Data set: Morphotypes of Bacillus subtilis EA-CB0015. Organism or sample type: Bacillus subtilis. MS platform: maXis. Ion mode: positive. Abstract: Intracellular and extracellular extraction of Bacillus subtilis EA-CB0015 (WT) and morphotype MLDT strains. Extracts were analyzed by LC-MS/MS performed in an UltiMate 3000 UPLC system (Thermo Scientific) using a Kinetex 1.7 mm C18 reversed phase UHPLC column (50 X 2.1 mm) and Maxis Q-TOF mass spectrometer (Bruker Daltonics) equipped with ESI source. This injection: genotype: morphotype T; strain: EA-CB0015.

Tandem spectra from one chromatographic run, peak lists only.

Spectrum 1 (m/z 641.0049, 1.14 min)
INTENSE (> 40 %): m/z 602.023 / 640.999
MODERATE (10–40 %): m/z 168.002 / 199.987 / 230.118 / 310.992 / 357.107 / 401.151 / 518.002 / 601.918 / 601.971 / 603.026 / 621.935 / 622.011

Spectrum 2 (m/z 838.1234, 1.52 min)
INTENSE (> 40 %): m/z 144.084 / 622.031
MODERATE (10–40 %): m/z 217.098 / 623.044 / 644.003
FAINT (≤ 10 %): m/z 123.053 / 144.047 / 163.003 / 181.224 / 195.107 / 203.075 / 551.121 / 629.984 / 834.042

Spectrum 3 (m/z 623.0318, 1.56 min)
INTENSE (> 40 %): m/z 540.005 / 623.031
MODERATE (10–40 %): m/z 331.952 / 393.970 / 413.975 / 415.970 / 455.985 / 475.992 / 477.988 / 541.007 / 558.017
FAINT (≤ 10 %): m/z 289.941 / 351.959 / 457.982

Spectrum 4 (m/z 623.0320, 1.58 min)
INTENSE (> 40 %): m/z 477.989 / 540.005 / 623.032
MODERATE (10–40 %): m/z 331.954 / 351.958 / 393.969 / 413.976 / 415.971 / 455.986 / 475.993 / 541.008 / 558.016
FAINT (≤ 10 %): m/z 289.942 / 457.982

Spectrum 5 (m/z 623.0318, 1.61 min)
INTENSE (> 40 %): m/z 477.989 / 540.006 / 623.033
MODERATE (10–40 %): m/z 331.953 / 393.969 / 413.976 / 415.972 / 455.987 / 475.993 / 541.008 / 558.017
FAINT (≤ 10 %): m/z 289.941 / 351.959 / 457.983

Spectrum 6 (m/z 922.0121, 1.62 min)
INTENSE (> 40 %): m/z 922.017
FAINT (≤ 10 %): m/z 245.063 / 264.044 / 302.136 / 433.964 / 523.053 / 528.204 / 622.034 / 644.023 / 678.000 / 714.012 / 745.089 / 790.014 / 790.975

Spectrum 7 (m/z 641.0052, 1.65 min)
INTENSE (> 40 %): m/z 602.025
MODERATE (10–40 %): m/z 204.975 / 353.994 / 603.017 / 637.978 / 640.997
FAINT (≤ 10 %): m/z 290.979 / 353.960 / 411.087 / 435.120 / 517.998 / 518.037 / 539.996 / 570.192

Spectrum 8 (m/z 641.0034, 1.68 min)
INTENSE (> 40 %): m/z 602.020
MODERATE (10–40 %): m/z 539.996 / 601.953 / 603.020
FAINT (≤ 10 %): m/z 152.063 / 169.051 / 202.011 / 302.994 / 305.081 / 407.792 / 455.994 / 494.823 / 582.024 / 622.031

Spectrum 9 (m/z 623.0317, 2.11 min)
INTENSE (> 40 %): m/z 477.988 / 540.005 / 623.031
MODERATE (10–40 %): m/z 331.952 / 393.968 / 413.976 / 415.971 / 455.987 / 475.992 / 541.009 / 558.016
FAINT (≤ 10 %): m/z 289.943 / 351.960 / 457.982

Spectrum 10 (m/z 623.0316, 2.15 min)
INTENSE (> 40 %): m/z 477.988 / 540.005 / 623.032
MODERATE (10–40 %): m/z 331.953 / 393.969 / 413.976 / 415.971 / 455.985 / 475.993 / 541.008 / 558.016
FAINT (≤ 10 %): m/z 289.942 / 351.960 / 457.984

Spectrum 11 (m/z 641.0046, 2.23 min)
INTENSE (> 40 %): m/z 602.025
MODERATE (10–40 %): m/z 582.029
FAINT (≤ 10 %): m/z 215.036 / 313.966 / 364.003 / 422.243 / 439.134 / 441.172 / 472.116 / 601.939 / 603.015 / 621.511 / 622.025 / 637.981

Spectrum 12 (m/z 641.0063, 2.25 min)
INTENSE (> 40 %): m/z 602.026
MODERATE (10–40 %): m/z 131.125 / 173.056 / 517.950 / 518.121 / 539.994 / 582.011 / 603.042 / 640.999
FAINT (≤ 10 %): m/z 221.082 / 285.171 / 292.123 / 581.780 / 622.000

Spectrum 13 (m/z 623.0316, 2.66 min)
INTENSE (> 40 %): m/z 477.988 / 540.006 / 623.032
MODERATE (10–40 %): m/z 331.953 / 351.959 / 393.969 / 413.975 / 415.971 / 455.986 / 475.993 / 541.010 / 558.016
FAINT (≤ 10 %): m/z 289.943 / 457.983

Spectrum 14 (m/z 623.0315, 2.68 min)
INTENSE (> 40 %): m/z 540.005 / 623.031
MODERATE (10–40 %): m/z 331.953 / 393.969 / 413.975 / 415.971 / 455.985 / 475.992 / 477.988 / 541.010 / 558.017
FAINT (≤ 10 %): m/z 289.942 / 351.960 / 457.985

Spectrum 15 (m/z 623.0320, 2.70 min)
INTENSE (> 40 %): m/z 477.989 / 540.005 / 623.031
MODERATE (10–40 %): m/z 331.952 / 393.969 / 413.975 / 415.972 / 455.988 / 475.993 / 541.009 / 558.016
FAINT (≤ 10 %): m/z 289.942 / 351.958 / 457.981

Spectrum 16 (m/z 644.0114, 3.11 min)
INTENSE (> 40 %): m/z 215.139
MODERATE (10–40 %): m/z 143.120 / 171.114 / 197.165 / 216.142 / 228.133 / 240.134 / 297.154 / 311.171 / 329.183 / 382.244 / 410.235
FAINT (≤ 10 %): m/z 225.162 / 602.024

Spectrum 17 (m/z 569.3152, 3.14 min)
INTENSE (> 40 %): m/z 569.314
MODERATE (10–40 %): m/z 213.162 / 245.113
FAINT (≤ 10 %): m/z 155.082 / 159.095 / 178.994 / 185.163 / 195.090 / 203.069 / 229.159 / 247.104 / 259.104 / 324.133 / 435.209

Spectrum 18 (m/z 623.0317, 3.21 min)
INTENSE (> 40 %): m/z 477.989 / 540.005 / 623.031
MODERATE (10–40 %): m/z 331.954 / 393.969 / 413.975 / 415.971 / 455.987 / 475.993 / 541.009 / 558.016
FAINT (≤ 10 %): m/z 289.944 / 351.960 / 457.982

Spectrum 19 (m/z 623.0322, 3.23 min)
INTENSE (> 40 %): m/z 477.989 / 540.005 / 623.032
MODERATE (10–40 %): m/z 331.952 / 393.969 / 413.975 / 415.971 / 455.987 / 475.993 / 541.010 / 558.016
FAINT (≤ 10 %): m/z 289.943 / 351.959 / 457.983

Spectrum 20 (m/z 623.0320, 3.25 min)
INTENSE (> 40 %): m/z 540.005 / 623.031
MODERATE (10–40 %): m/z 331.953 / 351.958 / 393.969 / 413.977 / 415.972 / 455.987 / 475.993 / 477.988 / 558.016
FAINT (≤ 10 %): m/z 289.942 / 457.982 / 541.007

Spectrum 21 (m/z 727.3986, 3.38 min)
INTENSE (> 40 %): m/z 155.084 / 268.164 / 383.226
MODERATE (10–40 %): m/z 214.085 / 229.153 / 232.092 / 240.172 / 269.167 / 317.178 / 345.174 / 384.229 / 386.154 / 612.331
FAINT (≤ 10 %): m/z 318.189

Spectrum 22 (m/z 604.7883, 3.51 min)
INTENSE (> 40 %): m/z 302.147
MODERATE (10–40 %): m/z 188.073 / 205.096 / 302.095 / 303.151
FAINT (≤ 10 %): m/z 125.073 / 183.160 / 238.117 / 415.233 / 440.226 / 495.127 / 512.210 / 512.251 / 551.172

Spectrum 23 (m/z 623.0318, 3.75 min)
INTENSE (> 40 %): m/z 477.988 / 540.005 / 623.032
MODERATE (10–40 %): m/z 331.953 / 393.969 / 413.976 / 415.972 / 455.986 / 475.992 / 541.009 / 558.016
FAINT (≤ 10 %): m/z 289.942 / 351.958 / 457.983

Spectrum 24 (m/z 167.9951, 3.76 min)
INTENSE (> 40 %): m/z 135.016 / 167.994
MODERATE (10–40 %): m/z 108.007 / 109.013 / 124.024 / 136.023
FAINT (≤ 10 %): m/z 102.039 / 110.008 / 110.022 / 111.013 / 122.011 / 133.002 / 134.011 / 137.008

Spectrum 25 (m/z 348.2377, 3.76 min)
INTENSE (> 40 %): m/z 244.226
MODERATE (10–40 %): m/z 288.249
FAINT (≤ 10 %): m/z 132.103 / 133.107 / 146.119 / 156.177 / 183.192 / 209.152 / 212.081 / 245.229 / 259.966 / 289.261 / 291.122 / 301.177

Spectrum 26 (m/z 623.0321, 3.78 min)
INTENSE (> 40 %): m/z 477.988 / 540.005 / 623.033
MODERATE (10–40 %): m/z 393.969 / 413.977 / 415.971 / 455.987 / 475.993 / 541.008 / 558.016
FAINT (≤ 10 %): m/z 289.943 / 331.953 / 351.959 / 457.981

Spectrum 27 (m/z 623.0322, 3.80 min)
INTENSE (> 40 %): m/z 540.005 / 623.031
MODERATE (10–40 %): m/z 331.954 / 393.968 / 413.974 / 415.969 / 455.985 / 475.992 / 477.988 / 541.008 / 558.017
FAINT (≤ 10 %): m/z 289.944 / 351.960 / 457.984

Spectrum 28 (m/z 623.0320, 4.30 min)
INTENSE (> 40 %): m/z 477.989 / 540.005 / 623.031
MODERATE (10–40 %): m/z 331.953 / 393.969 / 413.976 / 415.972 / 455.985 / 475.992 / 541.009 / 558.016
FAINT (≤ 10 %): m/z 289.943 / 351.959 / 457.983

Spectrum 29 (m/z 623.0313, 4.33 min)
INTENSE (> 40 %): m/z 540.005 / 623.032
MODERATE (10–40 %): m/z 331.952 / 393.968 / 413.975 / 415.972 / 455.986 / 475.992 / 477.987 / 541.010 / 558.016
FAINT (≤ 10 %): m/z 289.942 / 351.959 / 457.984

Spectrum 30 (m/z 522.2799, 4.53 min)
INTENSE (> 40 %): m/z 136.077 / 184.207
MODERATE (10–40 %): m/z 107.055 / 119.057 / 191.177 / 209.187 / 212.104 / 233.091 / 250.115 / 278.113 / 281.124 / 299.132 / 340.257 / 392.155

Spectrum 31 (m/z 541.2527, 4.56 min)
INTENSE (> 40 %): m/z 541.253
MODERATE (10–40 %): m/z 532.247 / 532.745 / 533.243
FAINT (≤ 10 %): m/z 517.241 / 517.736 / 518.739 / 523.243 / 523.738 / 524.234 / 526.250 / 526.748 / 527.256 / 527.755

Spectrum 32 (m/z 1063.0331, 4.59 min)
INTENSE (> 40 %): m/z 541.256 / 541.758
MODERATE (10–40 %): m/z 226.120 / 388.093 / 518.247 / 530.274 / 543.246 / 557.224 / 739.279 / 827.977 / 917.698 / 925.510 / 1043.462 / 1063.037

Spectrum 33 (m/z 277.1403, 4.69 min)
INTENSE (> 40 %): m/z 219.056
MODERATE (10–40 %): m/z 138.990 / 201.047
FAINT (≤ 10 %): m/z 102.096 / 130.941 / 131.054 / 143.095 / 155.094 / 161.134 / 173.062 / 221.121 / 230.957 / 239.052 / 247.156

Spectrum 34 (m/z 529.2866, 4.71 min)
INTENSE (> 40 %): m/z 136.078 / 198.222
MODERATE (10–40 %): m/z 137.075 / 184.108 / 191.081 / 205.195 / 212.104 / 233.091 / 250.116 / 261.086 / 278.110 / 281.121 / 316.161 / 423.299

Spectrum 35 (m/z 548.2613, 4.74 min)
INTENSE (> 40 %): m/z 548.262
MODERATE (10–40 %): m/z 370.292 / 539.254 / 539.750 / 540.249
FAINT (≤ 10 %): m/z 106.056 / 136.078 / 517.243 / 517.748 / 522.228 / 530.753 / 531.245 / 534.261 / 540.756

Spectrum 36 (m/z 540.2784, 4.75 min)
INTENSE (> 40 %): m/z 136.079 / 198.221
MODERATE (10–40 %): m/z 137.081 / 167.082 / 199.223 / 233.090 / 261.086 / 285.256 / 299.137
FAINT (≤ 10 %): m/z 149.135 / 184.108 / 223.204 / 309.244 / 392.149

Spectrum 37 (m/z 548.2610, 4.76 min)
INTENSE (> 40 %): m/z 548.261
MODERATE (10–40 %): m/z 539.256 / 539.753
FAINT (≤ 10 %): m/z 120.069 / 136.079 / 370.292 / 525.753 / 530.753 / 531.249 / 533.258 / 533.756 / 534.259 / 540.262 / 540.757

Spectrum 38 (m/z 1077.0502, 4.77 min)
INTENSE (> 40 %): m/z 548.259 / 548.764 / 549.268
MODERATE (10–40 %): m/z 548.307 / 550.275 / 622.014 / 655.210 / 657.199 / 672.348 / 777.573 / 852.632 / 1040.542 / 1065.505 / 1077.042

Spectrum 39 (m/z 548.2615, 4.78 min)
INTENSE (> 40 %): m/z 548.262
MODERATE (10–40 %): m/z 120.069 / 370.291 / 539.252 / 539.750 / 540.251
FAINT (≤ 10 %): m/z 102.059 / 136.076 / 371.291 / 521.734 / 522.242 / 525.253 / 530.246 / 533.253

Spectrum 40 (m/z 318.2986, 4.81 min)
INTENSE (> 40 %): m/z 150.115 / 318.297
MODERATE (10–40 %): m/z 132.104 / 274.273
FAINT (≤ 10 %): m/z 106.089 / 114.093 / 118.087 / 133.107 / 150.073 / 151.115 / 242.249 / 256.265 / 257.272 / 275.278

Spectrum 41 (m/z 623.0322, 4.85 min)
INTENSE (> 40 %): m/z 540.006 / 623.032
MODERATE (10–40 %): m/z 331.954 / 393.969 / 413.976 / 415.971 / 455.986 / 475.993 / 477.988 / 541.007 / 558.014
FAINT (≤ 10 %): m/z 289.942 / 351.959 / 478.992

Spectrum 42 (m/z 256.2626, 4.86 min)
INTENSE (> 40 %): m/z 256.261
MODERATE (10–40 %): m/z 102.094
FAINT (≤ 10 %): m/z 125.103 / 126.886 / 134.012

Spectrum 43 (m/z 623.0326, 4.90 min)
INTENSE (> 40 %): m/z 540.006 / 623.032
MODERATE (10–40 %): m/z 331.953 / 393.970 / 413.975 / 415.972 / 455.988 / 475.994 / 477.988 / 541.007 / 558.015
FAINT (≤ 10 %): m/z 289.942 / 351.958 / 457.982

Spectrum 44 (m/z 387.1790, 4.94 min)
INTENSE (> 40 %): m/z 105.074
MODERATE (10–40 %): m/z 121.067 / 384.308 / 385.309
FAINT (≤ 10 %): m/z 103.057 / 106.078 / 119.052

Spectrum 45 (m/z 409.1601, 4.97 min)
INTENSE (> 40 %): m/z 300.288 / 301.292 / 344.316 / 406.349
MODERATE (10–40 %): m/z 146.118 / 345.317 / 407.356 / 409.155
FAINT (≤ 10 %): m/z 132.103 / 176.131 / 212.235 / 238.249 / 301.254 / 302.293

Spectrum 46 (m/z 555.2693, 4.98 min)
INTENSE (> 40 %): m/z 555.269
MODERATE (10–40 %): m/z 546.264 / 546.758 / 547.257
FAINT (≤ 10 %): m/z 524.763 / 532.264 / 537.262 / 537.755 / 538.253 / 540.265 / 540.766 / 541.267 / 541.769 / 547.755

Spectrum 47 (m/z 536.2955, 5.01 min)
INTENSE (> 40 %): m/z 136.078 / 212.238
MODERATE (10–40 %): m/z 101.076 / 212.104 / 233.093 / 237.221 / 243.111 / 250.118 / 261.086 / 278.113 / 299.134 / 323.138 / 351.261 / 392.158

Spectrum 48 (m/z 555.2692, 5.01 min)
INTENSE (> 40 %): m/z 555.268
MODERATE (10–40 %): m/z 532.765 / 546.277 / 546.769
FAINT (≤ 10 %): m/z 136.078 / 195.094 / 371.137 / 416.715 / 461.195 / 499.279 / 526.266 / 537.765 / 541.269 / 547.253

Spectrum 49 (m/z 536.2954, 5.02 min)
INTENSE (> 40 %): m/z 136.078 / 212.238
MODERATE (10–40 %): m/z 209.092 / 212.105 / 213.241 / 233.092 / 237.221 / 250.118 / 261.088 / 278.113 / 299.133 / 392.154
FAINT (≤ 10 %): m/z 101.076 / 167.085

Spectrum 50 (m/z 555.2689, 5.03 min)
INTENSE (> 40 %): m/z 555.270
MODERATE (10–40 %): m/z 537.766 / 541.263 / 546.277 / 546.761
FAINT (≤ 10 %): m/z 136.076 / 166.062 / 384.195 / 390.686 / 393.715 / 436.152 / 463.254 / 547.233 / 547.756

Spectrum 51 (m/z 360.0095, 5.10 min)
INTENSE (> 40 %): m/z 212.237 / 256.264 / 300.290
MODERATE (10–40 %): m/z 301.288
FAINT (≤ 10 %): m/z 95.089 / 115.047 / 124.088 / 146.121 / 149.063 / 180.872 / 186.073 / 211.131 / 247.979 / 258.984

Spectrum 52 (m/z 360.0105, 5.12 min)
INTENSE (> 40 %): m/z 256.262 / 300.289
MODERATE (10–40 %): m/z 148.061 / 212.236
FAINT (≤ 10 %): m/z 132.105 / 146.125 / 209.894 / 221.934 / 225.962 / 247.030 / 291.058 / 301.288 / 342.257 / 358.242

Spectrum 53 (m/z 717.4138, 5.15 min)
INTENSE (> 40 %): m/z 115.090 / 226.118 / 233.148 / 458.260
MODERATE (10–40 %): m/z 102.060 / 116.092 / 227.119 / 327.162 / 441.230 / 520.755 / 542.765 / 607.310 / 698.367 / 698.851

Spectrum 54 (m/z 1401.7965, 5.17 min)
INTENSE (> 40 %): m/z 274.274 / 398.241 / 932.465 / 1401.798
MODERATE (10–40 %): m/z 115.089 / 226.121 / 275.274 / 309.149 / 327.161 / 419.242 / 575.321 / 904.483 / 1046.560 / 1047.587

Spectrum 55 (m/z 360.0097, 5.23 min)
INTENSE (> 40 %): m/z 256.265 / 300.286
MODERATE (10–40 %): m/z 130.090 / 132.103 / 147.113 / 212.234 / 238.262 / 294.076 / 298.276 / 301.294
FAINT (≤ 10 %): m/z 121.100 / 184.029 / 256.196 / 283.004

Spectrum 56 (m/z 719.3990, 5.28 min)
INTENSE (> 40 %): m/z 102.059 / 115.090 / 226.119 / 240.231 / 342.262 / 370.259 / 719.398
MODERATE (10–40 %): m/z 198.125 / 223.203 / 506.316 / 526.257 / 526.757 / 534.769 / 535.272

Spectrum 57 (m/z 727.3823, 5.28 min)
INTENSE (> 40 %): m/z 226.119 / 458.259 / 727.380
MODERATE (10–40 %): m/z 115.090 / 233.148 / 327.167 / 343.193 / 384.272 / 440.246 / 459.260 / 542.759 / 607.307 / 705.368 / 705.872

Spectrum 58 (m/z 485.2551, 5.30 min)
INTENSE (> 40 %): m/z 102.059 / 115.088
MODERATE (10–40 %): m/z 136.080 / 208.113 / 209.099 / 226.126 / 240.234 / 260.134 / 299.175 / 393.157 / 441.197 / 450.198 / 463.701 / 464.192

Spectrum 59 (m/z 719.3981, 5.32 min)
INTENSE (> 40 %): m/z 102.058 / 115.091 / 226.117 / 240.233 / 342.261 / 370.258
MODERATE (10–40 %): m/z 223.204 / 241.232 / 343.265 / 506.310 / 526.262 / 534.763 / 535.272 / 719.402

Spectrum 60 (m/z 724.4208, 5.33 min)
INTENSE (> 40 %): m/z 226.118 / 233.151 / 458.260
MODERATE (10–40 %): m/z 115.089 / 169.135 / 187.142 / 198.124 / 327.165 / 384.274 / 441.234 / 459.265 / 498.354 / 607.307 / 608.312

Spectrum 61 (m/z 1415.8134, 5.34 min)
INTENSE (> 40 %): m/z 932.476 / 1415.819
MODERATE (10–40 %): m/z 115.090 / 169.135 / 226.120 / 309.152 / 327.165 / 558.295 / 575.318 / 682.349 / 904.481 / 933.489 / 1046.561 / 1047.560

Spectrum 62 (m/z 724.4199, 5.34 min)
INTENSE (> 40 %): m/z 115.091 / 226.120 / 233.152 / 458.259 / 607.311
MODERATE (10–40 %): m/z 102.058 / 132.104 / 187.143 / 327.163 / 361.207 / 384.278 / 437.191 / 441.232 / 459.259

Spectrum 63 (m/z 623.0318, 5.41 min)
INTENSE (> 40 %): m/z 540.006 / 623.032
MODERATE (10–40 %): m/z 331.952 / 351.957 / 393.969 / 413.976 / 415.970 / 455.984 / 475.992 / 477.988 / 541.008 / 558.015
FAINT (≤ 10 %): m/z 289.942 / 457.982

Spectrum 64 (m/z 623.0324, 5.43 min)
INTENSE (> 40 %): m/z 540.005 / 623.032
MODERATE (10–40 %): m/z 331.954 / 393.968 / 413.975 / 415.973 / 455.987 / 475.994 / 477.988 / 541.008 / 558.016
FAINT (≤ 10 %): m/z 289.943 / 351.960 / 457.983

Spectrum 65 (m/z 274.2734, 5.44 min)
INTENSE (> 40 %): m/z 274.272
MODERATE (10–40 %): m/z 199.134 / 214.160 / 215.165 / 256.260
FAINT (≤ 10 %): m/z 106.086 / 173.127 / 174.128 / 198.222 / 200.140 / 205.116 / 216.165 / 230.249 / 257.262

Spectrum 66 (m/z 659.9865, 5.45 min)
INTENSE (> 40 %): m/z 105.071 / 113.069 / 121.069 / 193.128 / 221.141 / 224.122 / 226.123 / 259.071 / 414.956 / 502.712 / 508.910 / 579.376 / 597.987 / 645.446

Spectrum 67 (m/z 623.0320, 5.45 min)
INTENSE (> 40 %): m/z 477.988 / 540.005 / 623.032
MODERATE (10–40 %): m/z 331.952 / 351.959 / 393.969 / 413.975 / 415.972 / 455.986 / 475.993 / 541.009 / 558.015
FAINT (≤ 10 %): m/z 289.942 / 457.981

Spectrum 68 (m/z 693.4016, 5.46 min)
INTENSE (> 40 %): m/z 115.089 / 226.119
MODERATE (10–40 %): m/z 102.058 / 187.146 / 198.125 / 227.119 / 231.098 / 309.157 / 327.169 / 340.246
FAINT (≤ 10 %): m/z 169.131 / 341.252 / 558.294 / 575.320

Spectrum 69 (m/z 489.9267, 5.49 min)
INTENSE (> 40 %): m/z 102.059 / 115.089
MODERATE (10–40 %): m/z 149.135 / 226.120 / 243.112 / 254.248 / 356.276 / 399.181 / 432.671 / 441.682 / 450.191 / 463.703 / 471.710 / 485.712

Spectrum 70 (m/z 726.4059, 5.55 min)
INTENSE (> 40 %): m/z 102.059 / 115.089 / 226.119 / 254.249 / 384.269
MODERATE (10–40 %): m/z 187.143 / 198.124 / 227.118 / 237.217 / 327.165 / 356.280 / 385.271 / 520.331 / 726.402

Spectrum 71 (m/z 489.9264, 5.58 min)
INTENSE (> 40 %): m/z 195.003 / 299.257
MODERATE (10–40 %): m/z 300.259
FAINT (≤ 10 %): m/z 102.056 / 137.136 / 156.072 / 176.999 / 253.210 / 254.246 / 269.055 / 308.947 / 364.965 / 382.965 / 474.159

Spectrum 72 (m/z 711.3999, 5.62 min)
INTENSE (> 40 %): m/z 102.059 / 115.090 / 226.119 / 354.264
MODERATE (10–40 %): m/z 187.146 / 198.126 / 231.088 / 326.268 / 384.269 / 490.323 / 534.767 / 535.272 / 575.323 / 711.403

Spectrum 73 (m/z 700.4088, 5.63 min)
INTENSE (> 40 %): m/z 115.090 / 226.119 / 354.263
MODERATE (10–40 %): m/z 102.059 / 187.145 / 198.123 / 231.098 / 309.155 / 327.165 / 355.267 / 523.777 / 558.294 / 575.319 / 700.409

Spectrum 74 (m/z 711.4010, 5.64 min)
INTENSE (> 40 %): m/z 102.058 / 115.089 / 226.119 / 354.261 / 711.394
MODERATE (10–40 %): m/z 187.143 / 198.123 / 326.271 / 327.168 / 490.325 / 526.250 / 534.767 / 537.486 / 538.489

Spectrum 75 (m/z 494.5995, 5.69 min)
INTENSE (> 40 %): m/z 176.992 / 195.003 / 299.252
MODERATE (10–40 %): m/z 97.104 / 102.058 / 115.088 / 209.092 / 269.037 / 401.213 / 491.192
FAINT (≤ 10 %): m/z 181.098 / 243.110 / 251.235 / 419.212

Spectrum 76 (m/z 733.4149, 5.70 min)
INTENSE (> 40 %): m/z 102.060 / 115.090 / 226.118 / 268.266
MODERATE (10–40 %): m/z 195.002 / 198.127 / 251.241 / 370.297 / 371.289 / 398.292 / 414.233 / 526.256 / 534.361 / 733.408

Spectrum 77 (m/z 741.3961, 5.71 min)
INTENSE (> 40 %): m/z 226.117 / 233.151 / 458.257 / 459.263 / 741.399
MODERATE (10–40 %): m/z 102.062 / 115.091 / 132.105 / 361.204 / 412.303 / 440.252 / 441.236 / 542.749 / 607.306

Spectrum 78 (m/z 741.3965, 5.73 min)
INTENSE (> 40 %): m/z 741.399
MODERATE (10–40 %): m/z 115.089 / 198.121 / 226.116 / 233.148 / 327.160 / 458.258 / 542.751 / 719.384 / 719.882 / 732.891
FAINT (≤ 10 %): m/z 343.186 / 412.300 / 607.303

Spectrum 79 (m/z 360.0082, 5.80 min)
INTENSE (> 40 %): m/z 298.308
MODERATE (10–40 %): m/z 150.119 / 256.261 / 299.314 / 300.296 / 300.322 / 342.335
FAINT (≤ 10 %): m/z 149.102 / 197.076 / 238.258 / 250.173 / 281.241

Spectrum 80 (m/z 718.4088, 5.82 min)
INTENSE (> 40 %): m/z 102.059 / 115.089 / 226.119 / 368.277
MODERATE (10–40 %): m/z 116.092 / 187.144 / 198.128 / 227.118 / 504.338 / 505.346 / 526.260 / 526.757 / 534.768 / 718.409

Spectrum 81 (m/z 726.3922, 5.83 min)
INTENSE (> 40 %): m/z 726.398
MODERATE (10–40 %): m/z 115.089 / 226.121 / 486.211 / 520.738 / 542.751 / 543.274 / 704.382 / 704.884 / 717.385
FAINT (≤ 10 %): m/z 102.061 / 198.126 / 511.728 / 717.887

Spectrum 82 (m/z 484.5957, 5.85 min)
INTENSE (> 40 %): m/z 102.058
MODERATE (10–40 %): m/z 115.090 / 181.096 / 226.117 / 243.113 / 260.139 / 368.277 / 393.155 / 415.172 / 433.171 / 442.191 / 450.202 / 463.701 / 477.206

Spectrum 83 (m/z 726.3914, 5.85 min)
INTENSE (> 40 %): m/z 726.393
MODERATE (10–40 %): m/z 542.761 / 704.380 / 704.877 / 717.381
FAINT (≤ 10 %): m/z 115.088 / 226.117 / 463.702 / 485.709 / 520.752 / 521.250 / 543.257 / 705.373 / 717.868

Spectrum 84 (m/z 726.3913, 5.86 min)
INTENSE (> 40 %): m/z 726.396
MODERATE (10–40 %): m/z 115.088 / 226.117 / 485.713 / 542.750
FAINT (≤ 10 %): m/z 102.057 / 327.164 / 497.743 / 533.265 / 534.236 / 537.499 / 543.256 / 704.384 / 704.885

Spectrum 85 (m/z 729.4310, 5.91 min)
INTENSE (> 40 %): m/z 226.119 / 412.305
MODERATE (10–40 %): m/z 102.060 / 115.090 / 198.125 / 231.098 / 282.279 / 327.167 / 384.306 / 413.307 / 523.778 / 524.280 / 720.428 / 729.430

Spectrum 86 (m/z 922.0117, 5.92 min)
INTENSE (> 40 %): m/z 922.015
MODERATE (10–40 %): m/z 115.090 / 412.303
FAINT (≤ 10 %): m/z 136.074 / 227.118 / 238.130 / 254.189 / 396.214 / 510.287 / 526.387 / 626.704 / 676.856 / 689.444 / 739.906

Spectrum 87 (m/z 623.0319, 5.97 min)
INTENSE (> 40 %): m/z 477.989 / 540.006 / 623.033
MODERATE (10–40 %): m/z 331.953 / 393.969 / 413.974 / 415.973 / 455.986 / 475.992 / 541.007 / 558.014
FAINT (≤ 10 %): m/z 289.943 / 351.959 / 457.981

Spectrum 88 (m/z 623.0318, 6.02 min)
INTENSE (> 40 %): m/z 477.988 / 540.006 / 623.033
MODERATE (10–40 %): m/z 331.952 / 393.969 / 413.977 / 415.972 / 455.987 / 475.992 / 541.010 / 558.016
FAINT (≤ 10 %): m/z 289.942 / 351.962 / 457.982

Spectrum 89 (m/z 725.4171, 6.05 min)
INTENSE (> 40 %): m/z 102.059 / 115.089 / 226.118 / 382.292 / 518.356
MODERATE (10–40 %): m/z 198.132 / 244.124 / 309.152 / 327.160 / 354.298 / 519.364 / 526.254 / 534.767 / 725.422

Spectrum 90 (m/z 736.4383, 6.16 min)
INTENSE (> 40 %): m/z 115.089 / 226.119
MODERATE (10–40 %): m/z 102.059 / 169.132 / 198.123 / 201.127 / 231.097 / 284.147 / 296.293 / 327.158 / 337.153 / 398.326 / 408.309 / 426.317

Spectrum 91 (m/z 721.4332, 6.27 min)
INTENSE (> 40 %): m/z 115.090 / 226.118
MODERATE (10–40 %): m/z 102.059 / 187.141 / 198.124 / 203.102 / 227.120 / 231.097 / 327.165 / 368.317 / 396.310 / 397.311 / 558.296
FAINT (≤ 10 %): m/z 309.157
